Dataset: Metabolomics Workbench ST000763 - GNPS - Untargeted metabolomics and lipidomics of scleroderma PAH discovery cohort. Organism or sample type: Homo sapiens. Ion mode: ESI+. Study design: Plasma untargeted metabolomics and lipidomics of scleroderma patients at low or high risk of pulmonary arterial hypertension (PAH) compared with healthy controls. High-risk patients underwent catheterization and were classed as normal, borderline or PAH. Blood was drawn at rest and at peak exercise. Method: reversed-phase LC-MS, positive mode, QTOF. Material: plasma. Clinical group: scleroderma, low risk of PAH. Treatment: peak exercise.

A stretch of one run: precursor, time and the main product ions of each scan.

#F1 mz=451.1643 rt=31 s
| m/z | rel. int. |
|---|---|
| 165.033 | 11 |
| 175.015 | 34 |
| 227.043 | 13 |
| 229.092 | 9 |
| 321.050 | 10 |
| 331.127 | 46 |
| 331.142 | 34 |
| 377.089 | 32 |
| 377.107 | 20 |
| 387.191 | 34 |
| 387.210 | 20 |
| 390.993 | 11 |
| 395.100 | 100 |
| 398.260 | 9 |
| 398.323 | 22 |
| 415.305 | 66 |
| 416.201 | 12 |
| 416.314 | 47 |
| 433.149 | 41 |
| 433.234 | 12 |
| 434.149 | 54 |
| 434.324 | 21 |

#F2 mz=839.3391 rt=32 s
| m/z | rel. int. |
|---|---|
| 425.134 | 43 |
| 453.165 | 100 |
| 839.335 | 12 |

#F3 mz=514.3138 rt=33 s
| m/z | rel. int. |
|---|---|
| 55.057 | 1 |
| 83.087 | 2 |
| 100.113 | 22 |
| 119.086 | 9 |
| 135.081 | 2 |
| 281.136 | 2 |
| 397.201 | 1 |
| 415.211 | 18 |
| 454.160 | 1 |
| 512.674 | 1 |
| 514.315 | 100 |

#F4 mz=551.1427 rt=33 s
| m/z | rel. int. |
|---|---|
| 453.166 | 100 |
| 491.128 | 2 |
| 551.139 | 13 |

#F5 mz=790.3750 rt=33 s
| m/z | rel. int. |
|---|---|
| 105.069 | 6 |
| 121.065 | 2 |
| 147.067 | 1 |
| 267.123 | 10 |
| 369.164 | 2 |
| 369.175 | 1 |
| 375.238 | 1 |
| 376.103 | 2 |
| 387.180 | 100 |
| 404.206 | 69 |
| 415.210 | 4 |
| 432.234 | 4 |
| 437.194 | 3 |
| 438.199 | 2 |
| 453.162 | 7 |
| 454.172 | 5 |
| 787.849 | 1 |
| 790.381 | 32 |

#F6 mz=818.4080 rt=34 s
| m/z | rel. int. |
|---|---|
| 105.070 | 2 |
| 119.086 | 10 |
| 135.080 | 3 |
| 267.122 | 2 |
| 281.138 | 6 |
| 295.117 | 2 |
| 387.180 | 29 |
| 397.199 | 2 |
| 404.207 | 19 |
| 415.211 | 100 |
| 432.238 | 51 |
| 818.409 | 28 |

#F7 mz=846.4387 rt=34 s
| m/z | rel. int. |
|---|---|
| 119.086 | 15 |
| 135.081 | 6 |
| 147.065 | 1 |
| 281.138 | 14 |
| 295.117 | 5 |
| 397.201 | 5 |
| 413.891 | 2 |
| 415.210 | 100 |
| 432.237 | 52 |
| 846.439 | 19 |

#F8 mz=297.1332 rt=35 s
| m/z | rel. int. |
|---|---|
| 59.067 | 5 |
| 81.071 | 2 |
| 105.070 | 14 |
| 111.044 | 3 |
| 123.080 | 2 |
| 129.052 | 2 |
| 133.064 | 100 |
| 143.122 | 2 |
| 149.020 | 4 |
| 150.027 | 3 |
| 151.079 | 3 |
| 181.120 | 4 |
| 183.134 | 2 |
| 210.163 | 2 |
| 214.151 | 4 |
| 241.148 | 3 |
| 255.138 | 2 |
| 279.121 | 20 |
| 279.192 | 3 |
| 279.232 | 11 |
| 281.044 | 8 |
| 297.136 | 52 |

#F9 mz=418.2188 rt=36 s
| m/z | rel. int. |
|---|---|
| 88.114 | 4 |
| 92.056 | 2 |
| 105.069 | 2 |
| 107.087 | 2 |
| 119.048 | 1 |
| 119.086 | 49 |
| 120.089 | 46 |
| 121.093 | 18 |
| 122.096 | 4 |
| 134.070 | 3 |
| 135.082 | 5 |
| 136.086 | 7 |
| 137.089 | 2 |
| 147.069 | 1 |
| 281.133 | 3 |
| 327.150 | 2 |
| 365.304 | 3 |
| 383.182 | 2 |
| 383.252 | 2 |
| 401.199 | 2 |
| 401.224 | 4 |
| 418.218 | 100 |

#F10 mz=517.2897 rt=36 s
| m/z | rel. int. |
|---|---|
| 60.083 | 3 |
| 100.112 | 1 |
| 101.108 | 4 |
| 102.109 | 1 |
| 102.129 | 100 |
| 103.087 | 4 |
| 103.132 | 28 |
| 119.085 | 1 |
| 415.214 | 2 |
| 418.220 | 3 |
| 481.333 | 1 |

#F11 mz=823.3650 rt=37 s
| m/z | rel. int. |
|---|---|
| 409.160 | 27 |
| 435.807 | 1 |
| 437.193 | 100 |
| 453.167 | 4 |
| 823.364 | 38 |

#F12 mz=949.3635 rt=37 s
| m/z | rel. int. |
|---|---|
| 437.182 | 1 |
| 437.198 | 3 |
| 453.167 | 100 |
| 459.172 | 1 |
| 475.136 | 3 |
| 535.165 | 44 |
| 535.231 | 1 |
| 535.298 | 1 |
| 867.359 | 5 |
| 889.346 | 16 |
| 949.369 | 35 |

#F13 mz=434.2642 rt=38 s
| m/z | rel. int. |
|---|---|
| 69.036 | 2 |
| 91.056 | 2 |
| 107.087 | 6 |
| 108.090 | 3 |
| 119.086 | 69 |
| 120.089 | 46 |
| 121.093 | 13 |
| 129.055 | 3 |
| 133.065 | 2 |
| 135.081 | 28 |
| 136.084 | 20 |
| 137.087 | 7 |
| 147.066 | 3 |
| 148.068 | 1 |
| 281.137 | 4 |
| 282.142 | 8 |
| 283.143 | 13 |
| 296.118 | 2 |
| 297.124 | 3 |
| 399.205 | 4 |
| 416.212 | 8 |
| 417.216 | 100 |

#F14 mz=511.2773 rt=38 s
| m/z | rel. int. |
|---|---|
| 97.076 | 78 |
| 219.175 | 3 |
| 437.188 | 26 |
| 453.165 | 67 |
| 494.286 | 4 |
| 511.277 | 100 |

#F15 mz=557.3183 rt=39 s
| m/z | rel. int. |
|---|---|
| 84.082 | 3 |
| 101.107 | 2 |
| 102.093 | 1 |
| 142.100 | 1 |
| 142.133 | 1 |
| 143.116 | 75 |
| 143.154 | 100 |
| 229.057 | 3 |
| 363.132 | 5 |
| 372.226 | 3 |
| 415.230 | 1 |
| 432.241 | 3 |
| 437.185 | 5 |
| 453.154 | 2 |
| 475.162 | 2 |
| 497.200 | 19 |
| 498.203 | 1 |
| 557.321 | 40 |

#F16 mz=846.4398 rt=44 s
| m/z | rel. int. |
|---|---|
| 119.085 | 11 |
| 135.080 | 5 |
| 281.138 | 11 |
| 295.117 | 3 |
| 397.201 | 4 |
| 413.892 | 1 |
| 415.209 | 100 |
| 432.236 | 31 |
| 846.438 | 11 |

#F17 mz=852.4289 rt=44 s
| m/z | rel. int. |
|---|---|
| 437.191 | 100 |
| 438.196 | 99 |

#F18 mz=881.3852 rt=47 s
| m/z | rel. int. |
|---|---|
| 437.196 | 1 |
| 453.168 | 16 |
| 466.194 | 1 |
| 467.182 | 100 |
| 540.156 | 1 |
| 881.381 | 24 |

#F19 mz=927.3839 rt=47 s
| m/z | rel. int. |
|---|---|
| 319.087 | 1 |
| 379.104 | 2 |
| 437.189 | 2 |
| 453.158 | 24 |
| 457.173 | 1 |
| 512.121 | 1 |
| 513.178 | 100 |
| 513.354 | 2 |
| 867.360 | 56 |
| 927.379 | 72 |

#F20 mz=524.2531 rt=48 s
| m/z | rel. int. |
|---|---|
| 165.030 | 1 |
| 175.015 | 1 |
| 321.028 | 1 |
| 331.129 | 12 |
| 339.040 | 1 |
| 377.091 | 5 |
| 387.190 | 8 |
| 395.101 | 17 |
| 433.152 | 8 |
| 451.163 | 100 |
| 507.226 | 8 |
| 524.253 | 17 |

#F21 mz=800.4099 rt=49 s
| m/z | rel. int. |
|---|---|
| 119.086 | 10 |
| 135.080 | 3 |
| 281.138 | 6 |
| 295.116 | 1 |
| 313.118 | 12 |
| 351.197 | 1 |
| 369.181 | 62 |
| 386.207 | 39 |
| 397.196 | 2 |
| 415.210 | 100 |
| 432.236 | 25 |
| 783.385 | 1 |
| 800.410 | 30 |

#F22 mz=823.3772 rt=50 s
| m/z | rel. int. |
|---|---|
| 407.182 | 5 |
| 408.185 | 7 |
| 409.167 | 42 |
| 409.288 | 1 |
| 415.212 | 3 |
| 416.213 | 2 |
| 437.191 | 100 |
| 438.196 | 11 |
| 439.197 | 8 |
| 453.165 | 11 |
| 454.168 | 5 |
| 455.165 | 10 |
| 823.371 | 75 |

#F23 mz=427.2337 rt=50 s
| m/z | rel. int. |
|---|---|
| 59.063 | 23 |
| 89.060 | 1 |
| 101.108 | 1 |
| 119.084 | 3 |
| 178.133 | 1 |
| 224.161 | 1 |
| 262.980 | 1 |
| 263.092 | 1 |
| 283.182 | 3 |
| 284.187 | 2 |
| 363.326 | 4 |
| 373.324 | 3 |
| 381.352 | 1 |
| 386.242 | 2 |
| 391.303 | 1 |
| 391.319 | 6 |
| 391.345 | 2 |
| 392.293 | 1 |
| 409.319 | 2 |
| 409.333 | 1 |
| 410.316 | 10 |
| 427.236 | 100 |

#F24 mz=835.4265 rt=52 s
| m/z | rel. int. |
|---|---|
| 287.147 | 3 |
| 419.178 | 1 |
| 420.184 | 3 |
| 420.218 | 2 |
| 421.167 | 2 |
| 421.217 | 100 |
| 437.192 | 42 |
| 453.166 | 1 |

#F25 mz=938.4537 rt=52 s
| m/z | rel. int. |
|---|---|
| 281.141 | 2 |
| 387.192 | 2 |
| 395.101 | 6 |
| 415.210 | 9 |
| 416.214 | 3 |
| 417.220 | 2 |
| 432.244 | 2 |
| 433.152 | 2 |
| 437.187 | 2 |
| 438.196 | 2 |
| 449.148 | 2 |
| 450.151 | 4 |
| 451.163 | 100 |
| 507.227 | 14 |
| 523.263 | 15 |
| 523.330 | 2 |
| 524.258 | 65 |
| 524.325 | 2 |
| 542.297 | 1 |
| 542.334 | 2 |
| 921.426 | 1 |
| 938.453 | 29 |

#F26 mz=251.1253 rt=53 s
| m/z | rel. int. |
|---|---|
| 59.052 | 1 |
| 77.041 | 1 |
| 79.056 | 3 |
| 83.051 | 1 |
| 83.089 | 1 |
| 102.128 | 2 |
| 103.055 | 2 |
| 105.070 | 13 |
| 107.091 | 1 |
| 121.027 | 1 |
| 121.098 | 1 |
| 133.065 | 100 |
| 149.025 | 14 |
| 151.067 | 2 |
| 167.125 | 1 |
| 177.058 | 3 |
| 191.141 | 1 |
| 192.108 | 2 |
| 233.106 | 1 |
| 233.152 | 2 |
| 236.125 | 2 |

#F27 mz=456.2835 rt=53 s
| m/z | rel. int. |
|---|---|
| 59.063 | 34 |
| 60.066 | 6 |
| 60.085 | 7 |
| 88.114 | 100 |
| 119.086 | 23 |
| 156.138 | 13 |
| 245.227 | 5 |
| 251.198 | 5 |
| 261.107 | 7 |
| 263.122 | 13 |
| 279.230 | 8 |
| 287.235 | 5 |
| 357.314 | 7 |
| 367.291 | 5 |
| 375.322 | 27 |
| 385.311 | 12 |
| 393.343 | 9 |
| 397.199 | 21 |
| 403.321 | 32 |
| 421.331 | 34 |
| 439.247 | 17 |
| 439.338 | 35 |

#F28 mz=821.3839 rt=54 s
| m/z | rel. int. |
|---|---|
| 407.182 | 92 |
| 423.157 | 1 |
| 437.192 | 100 |
| 453.166 | 10 |
| 479.239 | 2 |
| 821.382 | 56 |

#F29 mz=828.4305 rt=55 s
| m/z | rel. int. |
|---|---|
| 119.086 | 13 |
| 135.082 | 3 |
| 207.097 | 2 |
| 217.118 | 3 |
| 247.137 | 2 |
| 263.130 | 16 |
| 281.135 | 3 |
| 372.315 | 5 |
| 397.199 | 100 |
| 399.213 | 3 |
| 407.193 | 2 |
| 413.264 | 2 |
| 413.290 | 1 |
| 414.226 | 97 |
| 414.264 | 1 |
| 415.212 | 34 |
| 430.232 | 1 |
| 432.239 | 23 |
| 437.193 | 7 |
| 438.198 | 9 |
| 460.272 | 2 |
| 828.435 | 41 |

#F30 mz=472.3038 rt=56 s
| m/z | rel. int. |
|---|---|
| 74.098 | 2 |
| 88.075 | 2 |
| 88.114 | 53 |
| 102.131 | 3 |
| 119.086 | 2 |
| 133.065 | 3 |
| 153.095 | 4 |
| 171.104 | 2 |
| 303.163 | 5 |
| 391.344 | 2 |
| 401.335 | 3 |
| 409.327 | 4 |
| 419.336 | 4 |
| 419.358 | 2 |
| 427.213 | 5 |
| 436.348 | 3 |
| 437.237 | 2 |
| 437.367 | 5 |
| 455.199 | 2 |
| 455.275 | 2 |
| 455.337 | 4 |
| 472.305 | 100 |

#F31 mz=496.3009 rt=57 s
| m/z | rel. int. |
|---|---|
| 83.087 | 1 |
| 100.113 | 12 |
| 119.087 | 3 |
| 133.084 | 1 |
| 184.080 | 1 |
| 197.193 | 1 |
| 263.127 | 8 |
| 283.175 | 2 |
| 397.197 | 9 |
| 436.150 | 2 |
| 437.189 | 4 |
| 438.191 | 1 |
| 438.217 | 1 |
| 443.347 | 2 |
| 455.310 | 1 |
| 461.328 | 1 |
| 461.367 | 1 |
| 479.353 | 3 |
| 496.306 | 100 |

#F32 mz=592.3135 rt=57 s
| m/z | rel. int. |
|---|---|
| 88.114 | 22 |
| 104.108 | 1 |
| 178.122 | 1 |
| 178.132 | 1 |
| 365.150 | 1 |
| 408.188 | 1 |
| 437.192 | 3 |
| 463.138 | 1 |
| 495.383 | 3 |
| 495.432 | 2 |
| 496.224 | 1 |
| 507.368 | 3 |
| 512.421 | 14 |
| 532.192 | 1 |
| 532.270 | 1 |
| 532.300 | 1 |
| 547.288 | 1 |
| 575.267 | 2 |
| 592.316 | 100 |

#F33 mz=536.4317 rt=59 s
| m/z | rel. int. |
|---|---|
| 133.065 | 4 |
| 205.154 | 5 |
| 223.170 | 17 |
| 251.196 | 4 |
| 277.214 | 13 |
| 279.119 | 4 |
| 281.051 | 4 |
| 387.297 | 4 |
| 393.093 | 6 |
| 399.182 | 6 |
| 405.294 | 6 |
| 407.310 | 6 |
| 449.148 | 23 |
| 451.155 | 7 |
| 451.186 | 4 |
| 454.166 | 4 |
| 465.373 | 13 |
| 483.378 | 17 |
| 501.389 | 100 |
| 518.390 | 5 |
| 519.234 | 27 |
| 519.401 | 23 |

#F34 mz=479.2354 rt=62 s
| m/z | rel. int. |
|---|---|
| 88.113 | 1 |
| 89.116 | 1 |
| 111.091 | 1 |
| 303.123 | 1 |
| 358.969 | 1 |
| 361.098 | 1 |
| 419.184 | 27 |
| 419.246 | 1 |
| 421.252 | 1 |
| 434.177 | 1 |
| 438.198 | 1 |
| 461.217 | 1 |
| 461.335 | 1 |
| 462.310 | 1 |
| 479.238 | 100 |

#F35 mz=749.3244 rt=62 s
| m/z | rel. int. |
|---|---|
| 335.125 | 15 |
| 437.194 | 100 |
| 451.189 | 1 |
| 451.212 | 3 |
| 689.238 | 1 |
| 749.329 | 19 |

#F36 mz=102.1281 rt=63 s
| m/z | rel. int. |
|---|---|
| 53.005 | 1 |
| 58.067 | 1 |
| 60.048 | 47 |
| 60.084 | 29 |
| 74.102 | 1 |
| 102.129 | 100 |

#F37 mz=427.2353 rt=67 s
| m/z | rel. int. |
|---|---|
| 59.063 | 35 |
| 85.034 | 3 |
| 88.114 | 26 |
| 89.114 | 3 |
| 89.122 | 1 |
| 100.116 | 2 |
| 101.107 | 2 |
| 102.131 | 5 |
| 105.029 | 3 |
| 119.084 | 18 |
| 133.058 | 3 |
| 133.066 | 3 |
| 133.081 | 2 |
| 160.122 | 3 |
| 217.174 | 1 |
| 292.157 | 5 |
| 329.121 | 3 |
| 383.181 | 5 |
| 395.208 | 3 |
| 409.315 | 5 |
| 410.289 | 5 |
| 427.230 | 100 |

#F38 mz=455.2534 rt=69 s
| m/z | rel. int. |
|---|---|
| 59.063 | 49 |
| 88.115 | 1 |
| 119.085 | 6 |
| 177.137 | 1 |
| 189.169 | 1 |
| 228.231 | 1 |
| 319.256 | 1 |
| 335.182 | 1 |
| 366.324 | 3 |
| 391.339 | 2 |
| 395.107 | 2 |
| 395.368 | 2 |
| 397.197 | 1 |
| 401.309 | 1 |
| 401.339 | 4 |
| 402.322 | 4 |
| 419.364 | 1 |
| 437.353 | 1 |
| 437.375 | 2 |
| 438.217 | 1 |
| 438.227 | 1 |
| 455.252 | 100 |

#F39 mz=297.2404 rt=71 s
| m/z | rel. int. |
|---|---|
| 57.074 | 5 |
| 58.075 | 2 |
| 59.066 | 5 |
| 101.109 | 5 |
| 121.029 | 8 |
| 121.098 | 5 |
| 126.067 | 8 |
| 149.024 | 92 |
| 150.026 | 100 |
| 154.099 | 7 |
| 168.115 | 3 |
| 205.083 | 7 |
| 206.090 | 22 |
| 210.157 | 18 |
| 224.098 | 3 |
| 249.003 | 3 |
| 255.165 | 6 |
| 261.223 | 6 |
| 267.148 | 3 |
| 279.230 | 13 |
| 280.163 | 50 |
| 297.237 | 34 |

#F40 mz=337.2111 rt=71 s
| m/z | rel. int. |
|---|---|
| 59.063 | 65 |
| 69.073 | 2 |
| 115.057 | 2 |
| 117.072 | 2 |
| 129.075 | 2 |
| 133.064 | 12 |
| 145.059 | 8 |
| 152.050 | 3 |
| 159.117 | 4 |
| 187.111 | 6 |
| 194.091 | 3 |
| 208.185 | 3 |
| 216.952 | 8 |
| 236.125 | 2 |
| 238.162 | 6 |
| 250.233 | 2 |
| 254.151 | 17 |
| 279.095 | 9 |
| 279.224 | 2 |
| 319.192 | 2 |
| 319.275 | 3 |
| 337.215 | 100 |

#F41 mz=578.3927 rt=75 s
| m/z | rel. int. |
|---|---|
| 104.108 | 2 |
| 184.073 | 13 |
| 451.164 | 3 |
| 502.325 | 6 |
| 520.338 | 100 |
| 561.274 | 1 |
| 578.390 | 15 |

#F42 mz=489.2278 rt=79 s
| m/z | rel. int. |
|---|---|
| 59.063 | 27 |
| 119.086 | 5 |
| 120.089 | 2 |
| 133.064 | 2 |
| 134.067 | 1 |
| 135.080 | 1 |
| 136.083 | 1 |
| 209.110 | 1 |
| 249.111 | 2 |
| 250.113 | 2 |
| 375.109 | 1 |
| 415.206 | 1 |
| 416.214 | 7 |
| 418.388 | 1 |
| 431.173 | 2 |
| 436.382 | 1 |
| 454.394 | 1 |
| 471.332 | 1 |
| 471.353 | 1 |
| 472.277 | 13 |
| 472.394 | 1 |
| 489.226 | 100 |

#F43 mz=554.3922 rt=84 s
| m/z | rel. int. |
|---|---|
| 184.072 | 40 |
| 413.266 | 2 |
| 478.327 | 4 |
| 496.338 | 100 |
| 501.386 | 1 |
| 501.406 | 1 |
| 519.404 | 7 |
| 537.416 | 5 |
| 554.389 | 29 |

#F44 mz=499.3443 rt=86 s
| m/z | rel. int. |
|---|---|
| 59.064 | 3 |
| 104.110 | 1 |
| 105.111 | 1 |
| 125.001 | 1 |
| 171.116 | 1 |
| 184.074 | 14 |
| 185.076 | 6 |
| 186.078 | 13 |
| 187.085 | 3 |
| 267.164 | 1 |
| 314.281 | 1 |
| 418.381 | 3 |
| 428.346 | 1 |
| 436.384 | 1 |
| 446.358 | 1 |
| 446.379 | 1 |
| 464.338 | 2 |
| 464.385 | 2 |
| 481.336 | 7 |
| 482.255 | 1 |
| 482.385 | 3 |
| 499.347 | 100 |

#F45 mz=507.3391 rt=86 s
| m/z | rel. int. |
|---|---|
| 104.109 | 1 |
| 105.069 | 1 |
| 106.072 | 1 |
| 184.073 | 4 |
| 249.105 | 1 |
| 250.114 | 2 |
| 267.166 | 2 |
| 313.268 | 1 |
| 321.220 | 1 |
| 365.279 | 2 |
| 366.270 | 4 |
| 387.194 | 1 |
| 431.182 | 1 |
| 447.168 | 4 |
| 459.248 | 3 |
| 478.317 | 1 |
| 489.361 | 1 |
| 490.189 | 1 |
| 490.228 | 11 |
| 496.344 | 8 |
| 497.341 | 1 |
| 507.333 | 100 |

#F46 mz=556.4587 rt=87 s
| m/z | rel. int. |
|---|---|
| 89.061 | 10 |
| 133.086 | 24 |
| 177.112 | 12 |
| 184.074 | 4 |
| 221.139 | 5 |
| 223.169 | 3 |
| 279.232 | 3 |
| 283.175 | 4 |
| 327.201 | 4 |
| 343.263 | 4 |
| 371.228 | 97 |
| 379.283 | 6 |
| 391.357 | 8 |
| 393.374 | 3 |
| 405.370 | 3 |
| 467.386 | 5 |
| 485.398 | 6 |
| 497.342 | 8 |
| 498.345 | 35 |
| 503.408 | 29 |
| 521.419 | 100 |
| 539.425 | 54 |

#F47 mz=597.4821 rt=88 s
| m/z | rel. int. |
|---|---|
| 59.063 | 4 |
| 104.108 | 4 |
| 184.073 | 14 |
| 431.187 | 1 |
| 478.324 | 5 |
| 496.339 | 100 |
| 497.345 | 8 |
| 498.346 | 5 |
| 517.356 | 2 |
| 535.283 | 3 |
| 580.175 | 2 |
| 597.474 | 40 |

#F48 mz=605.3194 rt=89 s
| m/z | rel. int. |
|---|---|
| 59.063 | 6 |
| 184.074 | 8 |
| 317.185 | 3 |
| 442.323 | 2 |
| 461.261 | 2 |
| 520.323 | 4 |
| 529.345 | 4 |
| 545.408 | 2 |
| 546.340 | 5 |
| 546.362 | 5 |
| 547.359 | 76 |
| 587.467 | 3 |
| 605.319 | 100 |

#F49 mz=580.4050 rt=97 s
| m/z | rel. int. |
|---|---|
| 104.107 | 2 |
| 184.073 | 16 |
| 504.344 | 5 |
| 522.355 | 100 |
| 531.273 | 1 |
| 580.401 | 26 |

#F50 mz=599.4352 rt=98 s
| m/z | rel. int. |
|---|---|
| 59.064 | 6 |
| 104.108 | 12 |
| 184.073 | 5 |
| 185.072 | 2 |
| 459.246 | 1 |
| 483.251 | 3 |
| 496.343 | 8 |
| 496.364 | 1 |
| 497.345 | 14 |
| 498.300 | 2 |
| 498.348 | 21 |
| 517.365 | 2 |
| 518.316 | 4 |
| 526.172 | 5 |
| 537.298 | 2 |
| 539.284 | 1 |
| 581.352 | 3 |
| 581.386 | 2 |
| 582.245 | 13 |
| 582.287 | 1 |
| 582.450 | 1 |
| 599.441 | 100 |

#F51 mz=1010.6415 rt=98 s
| m/z | rel. int. |
|---|---|
| 104.107 | 3 |
| 459.246 | 6 |
| 485.259 | 4 |
| 485.281 | 4 |
| 496.339 | 15 |
| 497.332 | 3 |
| 498.345 | 2 |
| 502.354 | 2 |
| 510.362 | 2 |
| 518.321 | 100 |
| 519.326 | 12 |
| 520.332 | 6 |
| 522.359 | 3 |
| 534.294 | 10 |
| 544.338 | 54 |
| 545.333 | 5 |
| 546.333 | 3 |
| 776.492 | 5 |
| 811.471 | 8 |
| 811.505 | 3 |
| 991.654 | 3 |
| 992.603 | 2 |

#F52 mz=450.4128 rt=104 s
| m/z | rel. int. |
|---|---|
| 59.063 | 4 |
| 88.113 | 73 |
| 100.110 | 1 |
| 141.135 | 1 |
| 147.117 | 2 |
| 192.151 | 1 |
| 215.177 | 1 |
| 349.174 | 1 |
| 363.192 | 1 |
| 363.202 | 1 |
| 367.193 | 1 |
| 397.316 | 2 |
| 404.357 | 1 |
| 414.345 | 3 |
| 415.323 | 7 |
| 432.359 | 3 |
| 433.153 | 46 |
| 433.209 | 2 |
| 433.320 | 2 |
| 433.342 | 3 |
| 433.363 | 1 |
| 450.415 | 100 |

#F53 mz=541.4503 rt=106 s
| m/z | rel. int. |
|---|---|
| 104.108 | 36 |
| 184.074 | 13 |
| 207.172 | 10 |
| 219.174 | 47 |
| 263.236 | 12 |
| 281.247 | 43 |
| 317.270 | 29 |
| 339.289 | 9 |
| 445.204 | 10 |
| 457.201 | 19 |
| 458.155 | 11 |
| 481.343 | 10 |
| 483.364 | 15 |
| 499.195 | 10 |
| 500.201 | 29 |
| 504.278 | 10 |
| 504.344 | 50 |
| 505.423 | 40 |
| 506.425 | 41 |
| 511.791 | 19 |
| 523.435 | 100 |
| 541.447 | 50 |

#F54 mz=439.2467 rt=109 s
| m/z | rel. int. |
|---|---|
| 107.086 | 2 |
| 119.086 | 1 |
| 133.066 | 2 |
| 133.100 | 1 |
| 135.080 | 4 |
| 157.104 | 1 |
| 159.118 | 2 |
| 161.133 | 2 |
| 169.024 | 1 |
| 173.100 | 1 |
| 177.127 | 1 |
| 199.109 | 1 |
| 207.103 | 3 |
| 263.130 | 4 |
| 305.179 | 2 |
| 319.195 | 100 |
| 320.195 | 3 |
| 327.291 | 6 |
| 379.218 | 16 |
| 421.275 | 4 |
| 422.356 | 3 |
| 439.248 | 47 |

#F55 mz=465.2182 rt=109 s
| m/z | rel. int. |
|---|---|
| 119.083 | 7 |
| 131.084 | 6 |
| 167.060 | 6 |
| 195.040 | 5 |
| 197.072 | 11 |
| 205.162 | 5 |
| 213.054 | 5 |
| 220.124 | 32 |
| 222.135 | 6 |
| 223.148 | 9 |
| 224.172 | 5 |
| 225.068 | 8 |
| 235.147 | 100 |
| 237.165 | 22 |
| 259.015 | 10 |
| 281.110 | 11 |
| 299.120 | 6 |
| 313.135 | 12 |
| 331.146 | 52 |
| 429.322 | 5 |
| 448.349 | 8 |
| 465.217 | 38 |

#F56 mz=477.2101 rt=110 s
| m/z | rel. int. |
|---|---|
| 117.012 | 6 |
| 147.019 | 5 |
| 150.945 | 3 |
| 159.022 | 3 |
| 165.029 | 9 |
| 183.041 | 13 |
| 197.115 | 3 |
| 229.001 | 26 |
| 250.170 | 3 |
| 313.277 | 3 |
| 319.193 | 6 |
| 361.110 | 3 |
| 379.117 | 8 |
| 417.139 | 8 |
| 417.169 | 8 |
| 433.840 | 2 |
| 435.167 | 70 |
| 441.353 | 4 |
| 442.317 | 10 |
| 459.384 | 8 |
| 460.281 | 6 |
| 477.216 | 100 |

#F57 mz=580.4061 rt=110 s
| m/z | rel. int. |
|---|---|
| 88.114 | 2 |
| 104.106 | 2 |
| 184.072 | 12 |
| 355.219 | 2 |
| 504.347 | 5 |
| 522.356 | 100 |
| 545.421 | 2 |
| 563.433 | 2 |

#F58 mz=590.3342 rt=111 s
| m/z | rel. int. |
|---|---|
| 59.063 | 2 |
| 100.113 | 5 |
| 165.031 | 2 |
| 183.041 | 5 |
| 184.076 | 2 |
| 229.003 | 15 |
| 309.237 | 1 |
| 340.253 | 1 |
| 379.106 | 4 |
| 417.153 | 1 |
| 435.170 | 76 |
| 473.263 | 7 |
| 491.233 | 20 |
| 493.408 | 3 |
| 510.433 | 8 |
| 531.277 | 2 |
| 532.332 | 11 |
| 534.279 | 1 |
| 555.448 | 4 |
| 572.465 | 1 |
| 573.457 | 4 |
| 590.335 | 100 |

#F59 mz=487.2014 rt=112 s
| m/z | rel. int. |
|---|---|
| 88.111 | 1 |
| 157.064 | 1 |
| 219.053 | 12 |
| 279.158 | 1 |
| 326.205 | 1 |
| 353.129 | 7 |
| 360.295 | 1 |
| 406.370 | 1 |
| 416.367 | 1 |
| 428.282 | 1 |
| 428.306 | 1 |
| 429.236 | 1 |
| 434.379 | 2 |
| 438.233 | 1 |
| 443.312 | 1 |
| 452.387 | 2 |
| 469.379 | 1 |
| 469.410 | 1 |
| 470.385 | 2 |
| 470.401 | 1 |
| 470.409 | 1 |
| 487.199 | 100 |

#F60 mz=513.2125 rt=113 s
| m/z | rel. int. |
|---|---|
| 184.073 | 2 |
| 185.079 | 1 |
| 186.078 | 1 |
| 250.984 | 1 |
| 393.180 | 2 |
| 457.151 | 100 |
| 478.395 | 1 |
| 495.353 | 1 |
| 496.410 | 2 |
| 513.215 | 37 |

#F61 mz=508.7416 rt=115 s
| m/z | rel. int. |
|---|---|
| 57.077 | 8 |
| 88.112 | 13 |
| 104.105 | 59 |
| 184.074 | 100 |
| 361.221 | 13 |
| 435.185 | 88 |
| 436.177 | 59 |
| 453.137 | 15 |
| 491.239 | 47 |
| 491.294 | 78 |
| 491.374 | 93 |

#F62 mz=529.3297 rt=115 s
| m/z | rel. int. |
|---|---|
| 104.109 | 6 |
| 135.091 | 1 |
| 162.947 | 1 |
| 240.098 | 2 |
| 309.209 | 2 |
| 327.291 | 2 |
| 328.202 | 2 |
| 329.205 | 6 |
| 330.206 | 2 |
| 409.172 | 2 |
| 433.206 | 3 |
| 433.264 | 2 |
| 445.210 | 4 |
| 470.272 | 5 |
| 473.125 | 21 |
| 492.286 | 3 |
| 492.349 | 12 |
| 493.340 | 2 |
| 499.797 | 4 |
| 512.192 | 1 |
| 512.405 | 2 |
| 529.329 | 100 |

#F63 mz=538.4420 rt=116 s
| m/z | rel. int. |
|---|---|
| 259.021 | 8 |
| 327.197 | 8 |
| 371.295 | 8 |
| 393.309 | 7 |
| 405.377 | 6 |
| 407.318 | 9 |
| 436.161 | 7 |
| 437.172 | 8 |
| 457.406 | 8 |
| 465.176 | 14 |
| 467.367 | 6 |
| 467.389 | 26 |
| 478.187 | 18 |
| 480.348 | 43 |
| 485.400 | 23 |
| 497.170 | 6 |
| 503.413 | 100 |
| 520.424 | 11 |
| 521.234 | 6 |
| 521.421 | 93 |
| 532.329 | 9 |
| 538.441 | 47 |
